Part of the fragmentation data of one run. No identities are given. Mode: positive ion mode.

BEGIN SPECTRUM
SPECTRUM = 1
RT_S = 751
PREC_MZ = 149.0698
mass	I
77.0402	0.055
105.0333	1.000
106.0384	0.058
121.0905	0.055
122.0818	0.064
130.0237	0.080
135.1036	0.254
END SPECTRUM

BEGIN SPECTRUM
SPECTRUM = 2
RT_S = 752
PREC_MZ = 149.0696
mass	I
102.9705	0.135
105.0358	1.000
106.0360	0.086
117.0573	0.124
122.0212	0.178
127.9130	0.097
132.0038	0.314
135.1001	0.092
END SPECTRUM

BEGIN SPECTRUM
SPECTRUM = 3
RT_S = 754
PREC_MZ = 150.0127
mass	I
89.8966	0.140
104.9778	0.140
105.0345	1.000
106.0381	0.488
110.0610	0.207
120.0795	0.171
122.0186	0.146
132.0035	0.159
135.1031	0.677
150.0138	0.598
END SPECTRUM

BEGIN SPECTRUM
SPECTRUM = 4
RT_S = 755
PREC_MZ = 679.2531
mass	I
314.9290	0.054
337.1036	0.637
338.1087	0.099
364.7883	0.058
365.1335	1.000
366.1099	0.107
366.1393	0.221
470.7751	0.054
557.9710	0.056
577.9855	0.082
END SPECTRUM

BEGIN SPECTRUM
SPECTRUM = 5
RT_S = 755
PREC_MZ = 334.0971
mass	I
105.0344	0.061
149.0601	1.000
150.0659	0.123
151.0967	0.034
197.0156	0.025
324.8588	0.021
334.1009	0.025
END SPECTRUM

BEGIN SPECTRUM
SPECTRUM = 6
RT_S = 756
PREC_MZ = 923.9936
mass	I
247.9306	0.024
321.9314	0.031
453.9458	0.024
565.9591	0.041
657.9782	0.027
677.9752	0.072
789.9914	0.112
922.0118	1.000
END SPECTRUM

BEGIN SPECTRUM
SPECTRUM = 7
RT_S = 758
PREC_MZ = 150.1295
mass	I
77.0423	0.052
95.0512	0.056
105.0328	0.583
108.9880	0.058
131.0130	0.036
132.0036	0.085
134.0937	0.047
135.1020	0.220
136.1051	0.045
150.1266	1.000
END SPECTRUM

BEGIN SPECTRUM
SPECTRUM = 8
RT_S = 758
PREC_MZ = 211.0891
mass	I
95.0872	0.038
105.0328	0.722
144.9915	0.040
149.0605	1.000
150.9367	0.040
162.0018	0.044
170.9230	0.051
186.9642	0.108
196.9564	0.042
205.9241	0.046
END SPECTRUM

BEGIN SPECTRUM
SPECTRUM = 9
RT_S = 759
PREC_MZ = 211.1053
mass	I
104.0799	0.065
105.0326	0.581
106.0425	0.069
125.9907	0.073
149.0571	1.000
150.0620	0.103
186.9617	0.052
193.1307	0.082
197.0149	0.055
201.0434	0.063
END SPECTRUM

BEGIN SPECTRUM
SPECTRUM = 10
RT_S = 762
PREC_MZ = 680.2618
mass	I
105.0335	0.043
149.0591	0.053
302.9023	0.035
337.1066	0.393
338.1142	0.083
365.1362	1.000
366.1414	0.276
460.7723	0.035
485.9893	0.049
602.2380	0.038
END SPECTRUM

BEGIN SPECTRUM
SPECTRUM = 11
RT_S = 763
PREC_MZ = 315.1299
mass	I
105.0341	0.106
106.0387	0.067
149.0602	1.000
150.0644	0.101
END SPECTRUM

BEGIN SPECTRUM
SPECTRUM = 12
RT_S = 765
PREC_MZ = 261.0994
mass	I
86.0891	0.974
105.0362	1.000
154.9413	0.462
194.9633	0.538
214.9287	0.487
232.9397	0.487
241.9908	0.410
248.9822	0.615
252.1168	0.692
END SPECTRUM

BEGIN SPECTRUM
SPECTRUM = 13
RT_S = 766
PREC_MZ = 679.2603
mass	I
106.0385	0.046
249.9293	0.068
337.1042	0.558
338.1132	0.106
365.1330	1.000
366.1393	0.262
406.8219	0.048
486.8224	0.063
541.7733	0.057
556.8986	0.049
END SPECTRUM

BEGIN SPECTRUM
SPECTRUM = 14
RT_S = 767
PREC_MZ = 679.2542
mass	I
115.0270	0.060
300.0446	0.072
337.1045	0.653
338.1081	0.266
339.0983	0.063
365.1373	1.000
366.1000	0.067
366.1360	0.271
522.5129	0.063
640.5663	0.063
END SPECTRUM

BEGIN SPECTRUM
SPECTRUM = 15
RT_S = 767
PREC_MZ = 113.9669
mass	I
90.9467	0.692
108.9582	0.111
113.9629	1.000
END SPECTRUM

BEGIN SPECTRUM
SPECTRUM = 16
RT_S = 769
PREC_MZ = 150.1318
mass	I
104.0052	0.135
105.0348	1.000
106.0374	0.344
119.9702	0.123
122.0176	0.123
132.0038	0.233
135.1035	0.454
136.1081	0.393
END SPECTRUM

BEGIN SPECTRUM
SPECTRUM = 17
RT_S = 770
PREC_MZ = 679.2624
mass	I
335.2178	0.040
337.1067	0.361
338.1175	0.061
365.0289	0.043
365.1347	1.000
365.2744	0.039
366.1415	0.217
367.1588	0.040
457.8508	0.043
466.8194	0.037
END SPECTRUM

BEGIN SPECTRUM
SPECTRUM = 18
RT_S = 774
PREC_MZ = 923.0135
mass	I
245.9392	0.080
247.9297	0.173
250.9141	0.090
321.9304	0.146
545.9596	0.077
565.9623	0.179
677.9760	0.327
789.9925	0.482
790.9885	0.090
923.0137	1.000
END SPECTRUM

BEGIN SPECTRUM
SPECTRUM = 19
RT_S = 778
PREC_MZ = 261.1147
mass	I
105.0328	1.000
130.1083	0.666
187.0589	1.000
199.0616	0.916
239.0004	0.708
END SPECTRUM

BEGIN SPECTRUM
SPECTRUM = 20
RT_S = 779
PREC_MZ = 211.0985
mass	I
89.0530	0.057
105.0333	0.380
119.0844	0.046
143.9932	0.050
146.1009	0.053
147.9837	0.055
149.0600	1.000
150.0569	0.048
161.9951	0.055
183.9998	0.055
END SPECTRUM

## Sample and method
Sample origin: Homo sapiens
MS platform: maXis
Preparation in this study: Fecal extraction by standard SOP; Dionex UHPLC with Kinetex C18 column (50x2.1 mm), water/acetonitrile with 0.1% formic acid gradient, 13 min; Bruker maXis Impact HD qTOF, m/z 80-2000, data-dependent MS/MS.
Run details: material: feces
Study: Danone fermentation study
Tags: fecal, fermentation, fermented foods
